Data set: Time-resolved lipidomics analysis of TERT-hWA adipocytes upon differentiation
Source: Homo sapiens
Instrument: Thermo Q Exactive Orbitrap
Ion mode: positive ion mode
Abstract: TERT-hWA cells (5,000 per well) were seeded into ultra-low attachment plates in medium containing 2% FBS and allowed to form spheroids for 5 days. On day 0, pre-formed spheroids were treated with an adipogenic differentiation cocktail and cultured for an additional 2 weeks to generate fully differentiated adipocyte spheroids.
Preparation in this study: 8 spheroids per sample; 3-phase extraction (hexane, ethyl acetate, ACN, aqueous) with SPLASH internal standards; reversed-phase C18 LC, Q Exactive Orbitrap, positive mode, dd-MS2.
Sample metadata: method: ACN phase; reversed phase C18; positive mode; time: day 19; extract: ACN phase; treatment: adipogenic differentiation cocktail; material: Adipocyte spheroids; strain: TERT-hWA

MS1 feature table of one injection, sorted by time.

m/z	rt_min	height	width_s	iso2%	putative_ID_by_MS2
351.0997	0.85	2.4e5	27	-
361.2205	0.85	2.4e5	13	-
283.1309	0.85	2.4e5	8	-
255.1206	0.85	2.2e5	8	-
460.3123	0.85	2.2e5	8	-
356.2282	0.85	2.0e5	8	-
295.1522	0.85	2.0e5	24	-
386.2387	0.85	1.9e5	13	-
268.1770	0.90	1.3e6	11	-
299.1105	0.90	1.1e6	11	-
251.1857	0.90	9.4e5	11	-	C12H27O5+
389.2511	0.90	9.1e5	8	-
269.1362	0.90	8.0e5	11	-
384.2960	0.90	7.5e5	8	-
255.1570	0.90	4.3e5	16	-
268.2122	0.90	3.7e5	8	-
315.1780	0.90	3.5e5	11	-
373.2200	0.90	3.2e5	8	-
252.2173	0.90	3.1e5	8	-
293.1727	0.90	2.4e5	14	-
261.1103	0.95	2.2e6	11	-
451.1652	0.95	1.7e6	11	-
468.1919	0.95	1.6e6	11	-
473.1473	0.95	7.2e5	11	-
368.2645	0.95	2.9e5	11	-
496.2232	0.95	2.5e5	8	-
299.2697	0.99	1.7e6	8	-	C17H35N2O2+
279.0937	0.99	6.0e5	11	-
379.2459	0.99	4.7e5	16	-
251.1621	0.99	2.1e5	14	-
277.1777	1.04	7.9e5	11	-
317.1362	1.04	4.0e5	8	-
272.1859	1.04	3.3e5	11	-	C14H26NO4+
300.2170	1.04	2.3e5	14	-
437.1939	1.08	1.8e6	14	-
327.0083	1.08	1.8e6	11	-
329.0053	1.08	1.6e6	11	-
453.1681	1.08	1.6e6	14	-
372.0663	1.08	1.2e6	11	-
374.0633	1.08	1.1e6	11	-
